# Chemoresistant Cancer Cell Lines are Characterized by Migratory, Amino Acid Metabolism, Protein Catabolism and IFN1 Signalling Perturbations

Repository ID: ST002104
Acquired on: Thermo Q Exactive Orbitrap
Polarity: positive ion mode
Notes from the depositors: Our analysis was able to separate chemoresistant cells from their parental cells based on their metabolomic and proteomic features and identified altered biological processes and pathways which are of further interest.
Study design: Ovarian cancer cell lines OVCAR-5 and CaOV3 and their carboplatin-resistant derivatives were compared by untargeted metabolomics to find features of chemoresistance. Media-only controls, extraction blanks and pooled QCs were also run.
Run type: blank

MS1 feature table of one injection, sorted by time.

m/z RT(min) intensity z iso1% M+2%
239.1389 21.12 2.1e5 - - -
285.8168 21.12 1.9e5 - - -
262.8641 21.12 1.7e5 - - -
335.8094 21.12 1.5e5 - - -
136.9500 21.12 1.4e5 - - -
498.4014 21.14 3.9e5 - - -
171.1017 21.14 1.5e5 - - -
348.3101 21.15 1.2e5 - - -
164.9815 21.17 1.2e6 - - -
137.9839 21.17 3.1e5 - - -
164.9301 21.18 4.8e5 - - -
126.0552 21.18 1.7e5 - - -
352.2533 21.18 1.6e5 - - -
180.9041 21.18 1.4e5 - - -
97.9915 21.22 1.1e6 - - -
142.0861 21.22 1.3e5 - - -
201.1491 21.22 1.0e5 - - -
145.0038 21.23 7.0e5 - - -
147.0012 21.23 3.2e5 - - -
220.9255 21.23 1.8e5 - - -
180.0445 21.23 1.5e5 - - -
144.9667 21.25 5.8e5 - - -
142.9802 21.25 1.0e5 - - -
355.2227 21.26 2.6e5 - - -
213.1778 21.26 1.8e5 - - -
203.9560 21.26 1.3e5 - - -
120.0809 21.26 1.0e5 - - -
158.1653 21.28 4.0e5 - - -
146.9966 21.28 3.0e5 - - -
240.8825 21.28 1.4e5 - - -
340.3260 21.28 1.3e5 - - -
212.1290 21.28 1.3e5 - - -
114.0551 21.28 1.3e5 - - -
155.1070 21.28 1.2e5 - - -
144.9605 21.29 4.6e5 - - -
342.2651 21.29 2.0e5 - - -
308.0913 21.29 1.4e5 - - -
236.8986 21.29 1.3e5 - - -
102.0914 21.31 1.7e5 - - -
139.0503 21.31 1.6e5 - - -
170.1174 21.31 1.6e5 - - -
241.1544 21.31 1.2e5 - - -
145.0296 21.33 4.1e5 - - -
456.3523 21.33 1.5e5 - - -
335.8092 21.33 1.3e5 - - -
145.0075 21.36 2.5e5 - - -
417.7757 21.36 1.3e5 - - -
144.9624 21.37 6.1e5 - - -
258.1101 21.37 1.9e5 - - -
122.9696 21.37 1.2e5 - - -
92.0583 21.37 1.0e5 - - -
418.2907 21.39 3.5e5 - - -
241.9166 21.39 2.2e5 - - -
138.0548 21.39 1.6e5 - - -
176.9236 21.39 1.4e5 - - -
188.1284 21.39 1.2e5 - - -
146.9707 21.40 2.9e5 - - -
198.9059 21.40 2.0e5 - - -
144.1030 21.40 2.0e5 - - -
163.9881 21.40 1.1e5 - - -
158.1174 21.40 1.0e5 - - -
125.0709 21.40 8.4e4 - - -
142.9801 21.42 1.3e5 - - -
264.8612 21.42 1.1e5 - - -
111.0554 21.42 1.0e5 - - -
187.8828 21.44 1.5e5 - - -
130.1591 21.44 1.4e5 - - -
146.9599 21.45 2.1e5 - - -
400.2439 21.45 1.6e5 - - -
244.9476 21.47 1.7e5 - - -
180.9041 21.47 1.4e5 - - -
357.2823 21.47 1.2e5 - - -
297.9166 21.47 1.1e5 - - -
213.1778 21.48 1.3e5 - - -
359.2358 21.48 9.6e4 - - -
139.0502 21.50 1.5e5 - - -
171.1017 21.50 1.4e5 - - -
172.0966 21.50 1.1e5 - - -
145.0280 21.51 3.6e5 - - -
100.1123 21.51 2.7e5 - - -
168.0688 21.51 2.3e5 - - -
142.1172 21.51 1.2e5 - - -
161.9501 21.51 1.2e5 - - -
92.0706 21.51 1.2e5 - - -
149.1328 21.53 1.2e5 - - -
160.0966 21.53 1.1e5 - - -
252.1441 21.53 9.3e4 - - -
260.8634 21.54 9.9e4 - - -
239.9320 21.56 1.8e5 - - -
180.0445 21.56 1.5e5 - - -
133.0975 21.56 8.7e4 - - -
179.0897 21.56 8.7e4 - - -
245.1862 21.58 1.5e5 - - -
242.9508 21.59 2.7e5 - - -
177.9580 21.59 1.7e5 - - -
187.8827 21.59 1.4e5 - - -
298.8479 21.59 1.4e5 - - -
119.0604 21.61 2.4e5 - - -
164.0920 21.61 1.5e5 - - -
235.0804 21.61 1.2e5 - - -
103.9505 21.61 1.2e5 - - -
122.9695 21.61 1.2e5 - - -
499.4043 21.61 1.1e5 - - -
163.9881 21.61 1.0e5 - - -
232.1905 21.61 9.2e4 - - -
335.8094 21.61 9.1e4 - - -
392.2875 21.62 1.6e5 - - -
327.8467 21.62 1.5e5 - - -
239.1275 21.62 1.2e5 - - -
172.0967 21.62 9.2e4 - - -
164.0666 21.64 1.2e5 - - -
142.0861 21.64 1.1e5 - - -
129.1390 21.65 9.1e4 - - -
142.9481 21.67 8.1e5 - - -
147.0036 21.67 1.7e5 - - -
182.0236 21.67 1.1e5 - - -
144.1021 21.69 1.6e5 - - -
357.2831 21.69 1.3e5 - - -
140.0213 21.69 9.3e4 - - -
246.1701 21.70 8.1e4 - - -
217.9502 21.72 3.3e5 - - -
343.3059 21.72 1.6e5 - - -
129.9580 21.72 1.1e5 - - -
243.9133 21.72 1.1e5 - - -
212.1161 21.73 2.3e5 - - -
188.1282 21.73 1.4e5 - - -
299.7127 21.73 1.2e5 - - -
149.1327 21.73 1.1e5 - - -
218.1754 21.73 8.8e4 - - -
144.9369 21.75 2.9e5 - - -
146.9343 21.75 1.3e5 - - -
133.9599 21.75 9.5e4 - - -
212.0142 21.76 1.1e5 - - -
103.9515 21.76 1.1e5 - - -
160.0965 21.76 9.9e4 - - -
186.1492 21.76 9.7e4 - - -
147.0250 21.76 9.6e4 - - -
158.1173 21.76 8.6e4 - - -
111.0441 21.76 8.2e4 - - -
240.8825 21.78 1.2e5 - - -
158.9222 21.78 1.2e5 - - -
172.1162 21.80 1.4e5 - - -
142.0861 21.80 8.9e4 - - -
212.0679 21.81 1.0e5 - - -
432.2799 21.81 9.9e4 - - -
300.2646 21.83 2.6e5 - - -
130.1591 21.83 1.1e5 - - -
235.0803 21.83 9.9e4 - - -
260.1855 21.83 8.5e4 - - -
145.0261 21.84 2.4e5 - - -
166.0498 21.84 1.3e5 - - -
297.9165 21.86 1.3e5 - - -
169.0859 21.86 1.0e5 - - -
144.9596 21.87 3.3e5 - - -
264.8611 21.87 8.4e4 - - -
398.8297 21.87 8.0e4 - - -
145.0011 21.89 3.7e5 - - -
146.9996 21.89 1.7e5 - - -
383.2172 21.91 1.4e5 - - -
167.1064 21.91 1.2e5 - - -
179.0899 21.92 9.6e4 - - -
333.8115 21.94 1.1e5 - - -
309.2203 21.94 1.1e5 - - -
136.0215 21.94 8.7e4 - - -
127.0868 21.94 7.4e4 - - -
203.0528 21.95 7.1e4 - - -
147.0253 21.97 9.8e4 - - -
213.9112 21.97 9.2e4 - - -
141.0506 21.97 8.1e4 - - -
136.9498 21.97 7.1e4 - - -
97.9915 21.98 1.0e6 - - -
147.1126 21.98 2.0e5 - - -
145.0973 21.98 1.3e5 - - -
102.0551 22.00 3.4e5 - - -
275.9345 22.00 9.6e4 - - -
200.1281 22.00 8.8e4 - - -
285.8166 22.02 1.3e5 - - -
190.1440 22.02 9.8e4 - - -
262.9068 22.03 2.4e5 - - -
100.1122 22.03 1.5e5 - - -
520.3331 22.03 1.0e5 - - -
212.1284 22.05 1.8e5 - - -
249.1572 22.05 1.3e5 - - -
300.8466 22.05 1.2e5 - - -
212.1756 22.05 1.2e5 - - -
227.1988 22.05 1.0e5 - - -
147.0033 22.06 9.8e4 - - -
111.0443 22.06 9.1e4 - - -
210.1493 22.06 8.5e4 - - -
158.9223 22.08 8.5e4 - - -
182.0234 22.09 1.3e5 - - -
227.1523 22.09 9.7e4 - - -
163.9879 22.09 9.0e4 - - -
218.9844 22.11 4.3e5 - - -
220.9255 22.11 1.5e5 - - -
221.8976 22.11 1.1e5 - - -
100.1123 22.14 1.6e5 - - -
125.0710 22.14 1.2e5 - - -
246.9463 22.14 1.1e5 - - -
158.0815 22.14 8.9e4 - - -
